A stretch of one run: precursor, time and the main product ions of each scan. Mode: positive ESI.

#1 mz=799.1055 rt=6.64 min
411.0453		100
217.0172		56
605.0725		36
799.1028		22
582.5400		17
581.5388		6
580.5347		6

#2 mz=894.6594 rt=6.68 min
836.6085		100
894.6655		19
831.4849		18

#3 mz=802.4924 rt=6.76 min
802.4860		100
715.4554		60
532.2366		34
579.5397		32
445.2069		16
463.2062		8
463.2172		8
340.3003		3

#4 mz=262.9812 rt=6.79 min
195.0343		100
262.9796		84
104.9923		45
116.9675		44
101.0085		35
203.1119		32
143.0559		21
203.0755		18
82.9981		16
143.0175		16
221.1206		14
161.0671		12
153.8601		10
119.0180		8

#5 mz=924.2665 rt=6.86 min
924.2676		100
355.0689		22
371.0999		20
429.0862		19
445.1175		13
889.2259		12
341.0169		6
281.0495		4
503.1025		3
519.1415		3
223.0632		2
297.0799		2
873.1973		1
415.0353		1

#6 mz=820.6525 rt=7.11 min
762.5953		100
820.6490		13
184.0729		11

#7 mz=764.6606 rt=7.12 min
184.0735		100
185.0765		45
579.5341		37
186.0779		18
762.1500		7

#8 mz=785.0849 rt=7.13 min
725.5067		100
601.5139		68
785.0823		36
579.5342		33
726.5120		19
146.9818		16
602.5203		11
455.2524		5

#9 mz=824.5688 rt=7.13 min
766.6135		100
765.6046		30
532.3340		28
608.5652		22
784.5753		15
492.3480		12
785.5881		10
554.2670		10
451.2150		9
802.5789		8
184.0724		7
473.2590		6
186.0784		6
667.4543		6

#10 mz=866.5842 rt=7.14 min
784.5770		100
866.5812		97
725.5058		14
601.5156		8

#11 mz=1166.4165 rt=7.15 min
784.5795		100
785.5852		76
786.5854		22
725.5096		9
762.6029		6
726.5154		5

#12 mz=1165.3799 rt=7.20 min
612.5939		100
611.5912		96
613.5967		40
610.5876		31
59.0633		8
784.5874		6
1165.3694		5

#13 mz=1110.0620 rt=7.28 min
1110.0620		100
558.5421		56
742.5348		10

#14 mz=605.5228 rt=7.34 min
605.5201		100
217.0184		43
411.0443		22
59.0635		22
411.0601		8
264.1624		3
552.3325		3
263.1656		2
545.3282		2
208.1053		2

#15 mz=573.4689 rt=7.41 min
573.4674		100
59.0634		19
217.0170		14
195.0349		13
237.0804		10
411.0507		7
454.9787		7
513.0304		7
384.3172		3
295.1385		1

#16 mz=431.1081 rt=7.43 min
237.0824		100
195.0358		60
116.9685		16
431.1091		7

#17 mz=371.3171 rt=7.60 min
195.0359		100
116.9675		46
59.0628		42
329.0058		32
268.9489		18
232.9823		16
353.9387		16
129.0535		15
310.9789		14
310.9958		13
293.0053		12
285.9005		12
130.9673		12
355.0812		10

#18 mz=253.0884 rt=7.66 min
195.0358		100
116.9684		75
59.0632		38
253.0890		17
134.9791		6

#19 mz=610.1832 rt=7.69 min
610.1805		100
355.0684		45
221.0839		10
281.0489		9
577.1296		9
267.0012		6
415.0405		5
299.0575		5
400.9870		4
575.5112		4
147.0650		3
489.0468		2
371.1026		2
505.8724		2

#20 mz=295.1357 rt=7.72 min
237.0819		100
195.0352		90
116.9680		53
134.9776		7
295.1387		4

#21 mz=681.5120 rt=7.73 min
664.4531		100
608.3912		31
552.3292		21
496.2672		15
495.2642		7
551.3253		6
607.3878		4

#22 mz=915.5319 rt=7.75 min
721.5005		100
253.0888		37
195.0347		12
915.5285		11
857.4857		4
59.0630		4

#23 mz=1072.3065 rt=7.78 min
1072.3041		100
371.1005		14
355.0668		12
429.0860		11
445.1210		8
1037.2642		7
503.1091		5
341.0171		4
519.1383		4
1037.2362		3
577.1225		3
281.0536		2
1021.2316		2
1010.1580		2

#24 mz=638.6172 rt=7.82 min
638.6124		100
603.5297		34
59.0633		14
339.2855		5
311.2904		4
621.5446		4
620.6149		3
621.5258		3
578.2724		3
264.2698		3
562.5587		3
340.2907		3
283.2787		2
474.9789		2

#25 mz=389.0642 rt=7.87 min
195.0354		100
116.9682		28
371.0541		19
389.0656		8

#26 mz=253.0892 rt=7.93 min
195.0359		100
116.9680		67
59.0630		42
253.0884		15
134.9774		6

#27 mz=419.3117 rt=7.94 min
149.0241		100
338.9691		98
419.3106		58
314.9997		48
298.9526		41
358.9846		39
256.9577		30
316.9640		27
299.0172		19
402.2643		19
358.9498		17
71.0863		16
359.0100		13
359.0394		13

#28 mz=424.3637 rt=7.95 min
424.3592		100
239.1517		73
407.3417		69
230.2504		15
177.1087		13
363.9270		12
406.3336		10
149.0181		8
133.0896		8
89.0596		7
389.2723		7
382.0635		7
195.0374		7
339.1461		7

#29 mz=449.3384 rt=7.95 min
59.0629		100
449.3350		51
389.1443		26
414.2988		22
318.9799		17
388.9528		16
116.9692		15
388.9218		15
195.0315		14
388.9439		12
254.9955		9
359.1951		9
104.9947		8
255.0884		8

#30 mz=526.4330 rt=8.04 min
526.4262		100
327.2002		32
509.3947		13
133.0860		8
509.5178		7
89.0618		3
410.8154		3
177.1117		3
509.4732		3
491.5119		3
466.2082		3
195.0321		2
337.2698		2
466.0147		2

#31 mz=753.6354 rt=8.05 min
753.6301		100
59.0640		7
691.5048		3
690.2287		3
693.4675		3
454.3726		2
693.5140		2
648.8907		2
59.0718		1

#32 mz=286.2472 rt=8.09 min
59.0632		100
286.2504		60
165.9664		60
269.2447		33
104.9938		32
251.1992		31
269.2124		28
226.0220		10
166.9821		8
173.1327		8
269.1745		7
268.2646		6
124.9373		6
166.9478		6

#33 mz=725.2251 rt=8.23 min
725.2282		100
195.0363		20
59.0631		18
664.8651		2
643.5239		2
116.9660		1
665.0081		1
621.0291		1
472.9571		1
604.8109		1
706.9569		1

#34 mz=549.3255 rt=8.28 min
476.4176		100
420.3555		91
149.0601		58
419.3515		44
475.4137		31
167.0707		31
107.0500		25
532.4799		21
150.0636		19
163.1118		10
168.0736		10
108.0531		7
205.1223		4

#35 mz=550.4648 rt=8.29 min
477.4209		100
421.3588		71
420.3543		52
149.0602		37
476.4169		35
150.0634		23
533.4821		19
167.0703		17
107.0498		15
168.0739		13
108.0534		8
419.3518		8
151.0656		7
163.1115		5

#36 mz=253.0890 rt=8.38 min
195.0360		100
116.9683		74
59.0630		42
253.0893		15
134.9786		6

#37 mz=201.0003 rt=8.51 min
132.9646		100
201.0014		83
159.9709		30
160.9714		24
150.9743		24
64.9298		21
98.9822		14
118.9437		9
100.9595		6
128.9622		4
136.9565		4

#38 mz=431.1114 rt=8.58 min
237.0828		100
195.0356		66
116.9674		20
431.1159		15

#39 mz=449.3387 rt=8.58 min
449.3410		100
59.0625		69
391.0609		14
388.9399		14
344.8949		13
362.8968		10
344.9447		10
414.2911		8
388.9720		8
196.0372		8
328.9399		7
322.9649		7
284.9178		7
284.9542		7

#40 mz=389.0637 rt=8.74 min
195.0359		100
116.9680		29
371.0544		21
389.0648		8
134.9785		4

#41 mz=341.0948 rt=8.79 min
341.0920		100
259.0634		36
170.8317		20
212.8769		12
290.9403		10
238.8703		10
280.9336		8
152.0591		8
251.0453		7
272.9337		6
265.0645		5
130.9655		5
280.9210		5
323.0753		5

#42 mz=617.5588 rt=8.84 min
617.5663		100
454.9750		35
59.0634		33
557.1461		18
557.1728		18
557.2369		17
474.9574		17
530.4573		14
195.0374		13
600.3961		11
556.9813		11
513.1921		10
284.0149		10
600.5604		7

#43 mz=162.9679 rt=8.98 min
103.9557		100
62.9308		76
131.9604		18
105.0347		15
77.0401		13
121.9680		9
102.9674		5

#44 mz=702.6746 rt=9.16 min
702.6730		100
59.0634		24
626.9984		13
450.9761		13
580.8840		5
684.5479		5
642.9302		4
626.9755		4
624.8199		4
622.7896		4
365.3619		3
503.3092		3
667.4281		3
645.0128		3

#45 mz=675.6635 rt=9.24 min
360.3516		100
640.6262		97
675.6636		27
658.6358		6

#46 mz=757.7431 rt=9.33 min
757.7404		100
697.5876		89
100.1126		30
337.2406		23
338.2453		17
355.2517		9
356.2532		7
696.5785		6
715.6023		5

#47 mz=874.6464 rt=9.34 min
680.6189		100
874.6473		81
217.0175		49

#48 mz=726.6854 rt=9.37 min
726.6816		100
69.0469		54
685.4453		30
393.0470		28
685.4231		21
666.8482		19
453.3604		19
666.9780		17
532.2836		17
474.9488		16
648.9139		13
59.0631		13
455.3944		11
601.1359		11

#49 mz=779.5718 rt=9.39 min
744.6218		100
779.5706		31
762.6282		27
474.3326		15
492.3379		10
640.6222		10
221.0473		9
726.6039		7
237.0426		5
473.3283		5
761.6448		5
732.5786		5
491.3474		4
222.0478		4

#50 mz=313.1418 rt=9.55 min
149.0232		100
91.0543		55
205.0811		25
295.0101		7
62.9829		6
313.1416		5
226.9867		5
108.8442		4

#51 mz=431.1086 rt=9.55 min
237.0818		100
195.0356		77
116.9686		19
431.1107		11

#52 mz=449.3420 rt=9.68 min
449.3381		100
59.0621		80
328.9979		26
306.9456		23
344.8979		23
389.0301		18
195.0361		18
388.9274		15
388.9825		14
361.0270		12
197.0493		11
196.0412		11
253.0908		11
328.9356		11

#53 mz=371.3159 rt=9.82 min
195.0351		100
116.9677		39
59.0629		36
329.0055		27
310.9900		19
293.0049		14
353.0420		14
268.9484		13
310.9731		11
353.9340		10
134.9780		9
371.3206		9
129.0532		9
224.9814		9

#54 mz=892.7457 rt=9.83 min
857.7044		100
827.6592		81
892.7372		80
845.6666		51
875.7143		38
575.3809		30
815.6472		19
323.0966		13
593.3879		7
591.3767		5

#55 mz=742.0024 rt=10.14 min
742.0048		100
577.8492		24
659.9255		11
706.6740		2
576.8435		1

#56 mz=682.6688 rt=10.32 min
682.6690		100
563.5736		64
409.4035		57
665.4628		34
395.3865		28
353.3408		17
423.4241		16
367.3576		10
381.3712		10
609.4008		10
553.3328		9
665.6463		6
562.8126		5
577.5990		5

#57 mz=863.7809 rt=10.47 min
863.7802		100
564.4993		14
604.5375		13
846.7253		10
59.0642		6
551.4846		5
786.6821		4
855.0394		3
804.6807		3
744.6131		3
578.5380		3
563.5006		3
803.6262		2
578.5126		2

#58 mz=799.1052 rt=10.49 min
411.0467		100
217.0169		38
605.0753		36
799.1031		14
587.0767		5

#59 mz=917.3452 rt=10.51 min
612.8816		100
917.3384		79
613.8878		76
611.8772		30
614.8954		22
914.3943		6
610.9042		5

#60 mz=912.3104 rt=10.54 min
912.3116		100
608.8597		26
609.8657		24
607.8528		22
610.8707		17
611.8759		12
612.8833		8
613.8881		3
606.8463		3

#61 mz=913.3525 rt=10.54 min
609.8658		100
608.8596		86
610.8718		84
611.8780		56
612.8828		34
613.8884		14
607.8531		8

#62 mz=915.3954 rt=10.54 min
611.8784		100
610.8717		94
612.8843		66
613.8904		26
609.8668		11

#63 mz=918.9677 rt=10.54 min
613.8906		100
614.8950		62
612.8857		10
615.8994		4

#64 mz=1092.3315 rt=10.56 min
1092.3315		100
195.0371		62
925.3188		7
921.3284		7
922.3000		6
1048.2720		5
1027.8151		5
997.7863		5
928.1071		5
920.3284		5
1057.8965		4
653.8817		3
196.0432		3

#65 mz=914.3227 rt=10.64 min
914.3246		100
610.8675		29
609.8623		27
611.8754		24
612.8839		11
613.8872		5
608.8531		1
831.7148		1

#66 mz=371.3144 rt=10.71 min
195.0351		100
116.9677		53
59.0633		47
310.9955		32
329.0043		28
268.9536		25
371.3095		24
288.9468		19
353.0436		18
129.0533		16
224.9813		11
104.9916		10
354.3723		10
111.0415		10

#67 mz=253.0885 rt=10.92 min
195.0361		100
116.9683		70
59.0631		37
253.0892		15
134.9782		6

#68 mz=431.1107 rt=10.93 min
237.0824		100
195.0357		71
116.9681		25
431.1171		6
134.9769		5

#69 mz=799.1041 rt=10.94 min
411.0440		100
217.0177		55
605.0743		31
799.1027		16

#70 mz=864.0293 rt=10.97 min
846.8311		100
579.5591		69
564.4982		54
864.0354		50
846.0018		17
579.5319		14
59.0636		4

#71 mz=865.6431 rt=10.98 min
579.5319		100
805.6045		12
865.6312		6

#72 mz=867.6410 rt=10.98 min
580.5357		100
579.5322		83

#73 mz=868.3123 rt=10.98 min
580.5355		100
579.5320		62
581.5388		7

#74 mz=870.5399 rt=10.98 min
582.5424		100
581.5383		94
580.5369		52
583.5464		39
579.5325		18

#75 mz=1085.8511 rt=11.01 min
237.0832		100
1085.8601		24
195.0364		13
871.7733		10

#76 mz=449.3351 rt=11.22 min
449.3418		100
59.0628		71
388.9845		25
388.9453		21
284.9684		19
195.0378		18
248.8974		17
344.9041		15
306.9298		14
324.9540		13
306.9440		13
388.8820		12
362.9080		11
361.0306		9

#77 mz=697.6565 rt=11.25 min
697.6597		100
59.0628		62
582.5480		5
369.3538		5
580.5598		3

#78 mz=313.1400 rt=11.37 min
149.0229		100
91.0553		87
269.0339		42
313.1432		35
226.9871		27
105.0291		26
205.0867		24
187.0314		15
144.9829		10
62.9842		7
296.1947		7
239.0732		6
104.9910		6
295.2083		5

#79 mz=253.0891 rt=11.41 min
195.0351		100
116.9680		67
59.0630		32
253.0878		14
134.9782		6

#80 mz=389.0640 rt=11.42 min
195.0359		100
116.9681		31
371.0558		21
389.0617		8
134.9777		5

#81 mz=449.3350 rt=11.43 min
59.0634		100
361.0241		44
306.9400		32
388.9282		31
344.9212		24
388.9381		18
344.8871		14
195.0341		14
262.9867		13
255.1139		12
366.9516		12
344.8976		12
304.9285		11
285.0023		10

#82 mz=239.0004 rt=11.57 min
238.9993		100
197.0415		21
116.9669		20
163.0760		15
117.9725		10
180.9796		10
120.9800		8
105.0351		7
196.0373		7
179.0283		6
152.8929		5
137.9996		5
77.0392		3
118.9737		2

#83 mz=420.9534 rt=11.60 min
338.9515		100
342.9387		72
227.0443		32
326.0343		24
300.8807		22
259.0668		22
339.1456		21
360.9283		20
261.9140		17
275.0009		17
361.0047		15
184.9929		15
222.9637		14
282.8717		14

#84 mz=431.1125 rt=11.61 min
237.0826		100
195.0355		68
116.9678		17
431.1127		12

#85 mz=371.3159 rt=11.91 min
195.0355		100
116.9682		52
59.0627		38
329.0059		34
371.3185		21
129.0536		20
288.9434		17
310.9990		17
268.9513		14
104.9923		11
134.9789		8
353.0443		7
147.0659		7
288.9929		7

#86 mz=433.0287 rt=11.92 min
238.9985		100
433.0269		42
268.9980		33
217.0177		15
186.9965		14
195.0365		11
312.9539		7
239.0900		6
237.0818		5
303.0090		5
315.0005		5
263.0570		4
104.9919		4
196.0424		4

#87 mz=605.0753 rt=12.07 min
217.0175		100
411.0453		88
605.0730		14

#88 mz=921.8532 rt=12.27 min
921.8544		100
59.0630		6
844.0123		1
861.8372		1
861.5411		1
757.8582		1
861.9020		1
861.9973		1
843.8293		1
757.8135		1

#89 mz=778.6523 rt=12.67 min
743.6188		100
778.6574		87
761.6310		26
473.3287		18
491.3401		15
221.0474		12
237.0421		8
725.6097		8
461.2924		4
760.6481		4

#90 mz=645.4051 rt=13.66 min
645.4094		100
626.9979		21
450.9792		18
59.0621		7
585.1823		4
472.9625		4
348.8725		3
584.9833		2
558.9962		2
503.1744		1
346.8646		1
628.4406		1
603.1966		1
584.9292		1

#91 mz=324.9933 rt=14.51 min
324.9944		100
264.9867		93
222.9754		52
284.9630		29
274.9673		15
154.8523		14
222.8894		11
130.9666		9
196.9003		8
266.9872		8
264.9423		5
224.9798		4
264.8904		4
265.9874		4

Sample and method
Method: positive ion mode
Run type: standard
Material: lipid standards
Data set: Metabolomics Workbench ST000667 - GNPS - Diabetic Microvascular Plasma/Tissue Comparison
